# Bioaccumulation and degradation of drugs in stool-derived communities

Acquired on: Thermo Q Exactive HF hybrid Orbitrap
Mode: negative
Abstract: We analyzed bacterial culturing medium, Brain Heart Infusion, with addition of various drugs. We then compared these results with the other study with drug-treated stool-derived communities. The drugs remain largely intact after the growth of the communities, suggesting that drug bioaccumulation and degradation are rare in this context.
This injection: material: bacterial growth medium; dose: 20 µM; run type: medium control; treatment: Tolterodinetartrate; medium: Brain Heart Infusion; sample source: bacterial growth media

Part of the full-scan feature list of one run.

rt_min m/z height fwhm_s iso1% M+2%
0.70 124.040 1.3e6 6 6 -
0.70 239.067 9.5e5 3 14 -
0.70 168.886 9.2e5 6 - -
0.70 243.898 6.9e5 4 - -
0.70 264.088 5.3e5 5 - -
0.70 337.993 5.2e5 4 - -
0.70 232.028 3.3e5 7 - -
0.70 245.895 3.1e5 4 - -
0.70 388.136 3.1e5 5 - -
0.70 195.953 2.7e5 5 - -
0.70 349.116 2.2e5 5 - -
0.70 215.881 1.9e5 6 - -
0.70 60.474 1.6e5 4 - -
0.70 214.821 1.4e5 5 - -
0.70 193.910 1.2e5 4 - -
0.71 265.104 1.0e6 4 - -
0.71 149.027 9.1e5 7 - -
0.71 320.110 4.1e5 6 - -
0.71 221.078 4.1e5 5 - -
0.71 186.897 3.3e5 5 - -
0.71 170.884 2.9e5 5 - -
0.71 351.918 2.6e5 4 - -
0.71 360.142 1.7e5 4 - -
0.71 272.076 1.6e5 5 - -
0.71 214.937 1.6e5 5 - -
0.71 253.047 1.3e5 5 - -
0.71 214.033 1.2e5 5 - -
0.71 375.189 6.9e5 6 20 -
0.71 190.050 6.5e5 6 - -
0.71 168.041 5.4e5 3 - -
0.71 269.078 2.8e5 5 - -
0.71 153.019 2.6e5 4 - -
0.71 171.946 2.4e5 3 - -
0.71 405.199 2.4e5 4 - -
0.71 352.118 1.9e5 3 - -
0.71 290.009 1.9e5 4 - -
0.71 243.060 1.7e5 6 - -
0.71 316.102 1.5e5 8 - -
0.71 256.065 1.4e5 6 - -
0.71 417.200 1.3e5 6 - -
0.72 193.090 1.3e6 6 8 5
0.72 187.042 1.1e6 2 - -
0.72 101.023 1.0e6 2 - -
0.72 128.017 8.0e5 5 - -
0.72 411.131 3.3e5 6 - -
0.72 203.111 3.0e5 6 - -
0.72 126.055 2.4e5 5 - -
0.72 255.062 2.2e5 3 - -
0.72 385.993 2.1e5 5 - -
0.72 102.055 2.0e5 3 - -
0.72 362.157 1.9e5 5 - -
0.72 343.126 1.7e5 3 - -
0.72 91.028 1.7e5 3 - -
0.72 174.002 1.4e5 2 - -
0.72 100.076 1.3e5 3 - -
0.72 368.219 1.3e5 12 - -
0.72 309.076 1.2e5 3 - -
0.73 188.949 1.4e6 3 - -
0.73 90.027 9.3e5 3 - -
0.73 87.008 6.8e5 8 - -
0.73 175.061 6.4e5 7 - -
0.73 157.011 5.1e5 3 - -
0.73 292.115 3.6e5 3 - -
0.73 144.959 2.5e5 3 - -
0.73 186.045 2.4e5 2 - -
0.73 232.975 2.2e5 2 - -
0.73 179.001 2.1e5 7 - -
0.73 280.130 2.0e5 5 - -
0.73 394.141 1.7e5 7 - -
0.73 306.094 1.6e5 4 - -
0.73 197.093 1.6e5 8 - -
0.73 590.247 1.5e5 6 - -
0.73 299.089 1.5e5 7 - -
0.73 111.008 1.5e5 10 - -
0.73 305.216 1.5e5 9 - -
0.73 201.038 1.5e5 2 - -
0.73 202.964 1.3e5 3 - -
0.73 223.082 1.2e5 2 - -
0.73 218.013 8.2e5 3 - -
0.73 89.008 6.2e5 2 - -
0.73 209.066 4.6e5 3 - -
0.73 320.074 3.3e5 3 - -
0.73 112.040 2.2e5 4 - -
0.73 242.093 1.6e5 6 - -
0.74 82.953 1.4e6 3 - -
0.74 216.056 5.5e5 3 - -
0.74 125.035 5.2e5 4 - -
0.74 175.097 5.1e5 3 - -
0.74 184.097 4.3e5 4 - -
0.74 190.017 3.3e5 5 - -
0.74 249.098 2.5e5 3 - -
0.74 254.013 1.5e5 3 - -
0.74 335.974 1.4e5 2 - -
0.75 71.013 4.6e5 4 - -
0.75 527.252 4.4e5 5 35 -
0.75 155.011 4.0e5 3 - -
0.75 268.060 3.0e5 3 - -
0.75 332.125 2.6e5 6 - -
0.75 170.045 2.0e5 6 - -
0.75 291.200 1.9e5 5 - -
0.75 92.006 1.3e5 13 - -
0.75 99.008 1.3e5 8 - -
0.76 119.034 1.3e6 4 - -
0.76 250.072 8.2e5 4 10 -
0.76 342.172 2.9e5 3 - -
0.76 152.035 2.9e5 6 - -
0.76 385.189 1.8e5 4 - -
0.76 281.025 1.3e5 5 - -
0.76 94.994 1.2e6 6 - -
0.76 246.067 9.5e5 3 - -
0.76 245.093 5.7e5 3 - -
0.76 147.026 3.6e5 4 - -
0.76 290.034 3.5e5 5 - -
0.76 286.120 3.3e5 5 - -
0.76 386.199 2.4e5 3 - -
0.76 91.054 2.4e5 5 - -
0.76 277.184 2.3e5 6 - -
0.76 162.839 2.1e5 9 - -
0.76 297.146 1.5e5 7 - -
0.76 115.020 1.3e5 3 - -
0.76 349.013 1.3e5 27 - -
0.77 250.109 9.0e5 4 23 -
0.77 303.125 4.2e5 3 - -
0.77 243.099 4.0e5 8 - -
0.77 313.197 3.6e5 5 - -
0.77 216.930 3.5e5 2 - -
0.77 411.103 3.3e5 4 - -
0.77 303.084 2.5e5 7 - -
0.77 145.031 2.0e5 4 - -
0.77 317.078 1.9e5 5 - -
0.77 289.141 1.7e5 5 - -
0.77 470.210 1.5e5 2 - -
0.77 289.074 1.3e5 3 - -
0.77 295.130 1.3e5 3 - -
0.78 87.044 8.3e5 2 - -
0.78 253.002 8.5e5 4 - -
0.78 173.056 2.1e5 2 - -
0.78 229.083 2.0e5 7 - -
0.78 128.959 1.8e5 10 - -
0.78 434.198 1.7e5 2 - -
0.79 255.135 6.7e5 5 - -
0.79 496.283 3.5e5 4 - -
0.79 208.061 3.5e5 6 - -
0.79 317.126 3.4e5 3 - -
0.79 237.041 3.4e5 4 - -
0.79 358.168 3.3e5 2 - -
0.79 154.050 2.4e5 5 - -
0.79 240.088 1.8e5 5 - -
0.79 213.124 1.5e5 6 - -
0.79 209.093 1.4e5 7 - -
0.79 331.120 1.3e5 2 - -
0.80 376.157 1.2e6 3 20 -
0.80 201.088 8.3e5 2 - -
0.80 329.013 7.5e5 5 - -
0.80 232.119 7.1e5 3 - -
0.80 297.076 3.9e5 4 - -
0.80 113.988 3.8e5 19 - -
0.80 127.000 3.7e5 8 - -
0.80 366.166 3.7e5 4 - -
0.80 283.008 3.7e5 5 - -
0.80 195.077 3.2e5 3 - -
0.80 420.183 2.8e5 4 - -
0.80 370.016 2.4e5 5 - -
0.80 246.078 2.1e5 8 - -
0.80 285.182 1.9e5 3 - -
0.80 345.135 1.7e5 4 - -
0.80 134.060 1.7e5 4 - -
0.80 257.006 1.7e5 11 - -
0.80 289.121 1.6e5 5 - -
0.80 365.024 1.4e5 3 - -
0.80 245.049 1.4e5 5 - -
0.80 239.104 1.3e5 7 - -
0.80 339.009 1.3e5 10 - -
0.80 281.025 1.2e5 7 - -
0.80 94.029 1.2e5 8 - -
0.80 309.102 1.1e6 3 19 -
0.80 301.141 1.0e6 4 14 -
0.80 251.070 6.6e5 6 - -
0.80 219.059 6.4e5 4 - -
0.80 153.041 5.7e5 4 - -
0.80 362.141 4.5e5 3 33 -
0.80 156.030 4.0e5 3 - -
0.80 189.040 3.7e5 5 - -
0.80 324.010 3.6e5 4 - -
0.80 148.043 3.4e5 7 - -
0.80 467.097 2.9e5 3 - -
0.80 325.141 2.8e5 7 - -
0.80 491.252 2.7e5 4 - -
0.80 171.987 2.6e5 4 - -
0.80 354.082 2.6e5 3 - -
0.80 157.050 2.5e5 4 - -
0.80 372.183 2.3e5 3 - -
0.80 311.125 2.3e5 4 - -
0.80 182.388 1.8e5 5 - -
0.80 183.780 1.8e5 5 - -
0.80 187.061 1.8e5 4 - -
0.80 293.055 1.8e5 5 - -
0.80 427.224 1.7e5 2 - -
0.80 127.005 1.7e5 7 - -
0.80 315.156 1.6e5 8 - -
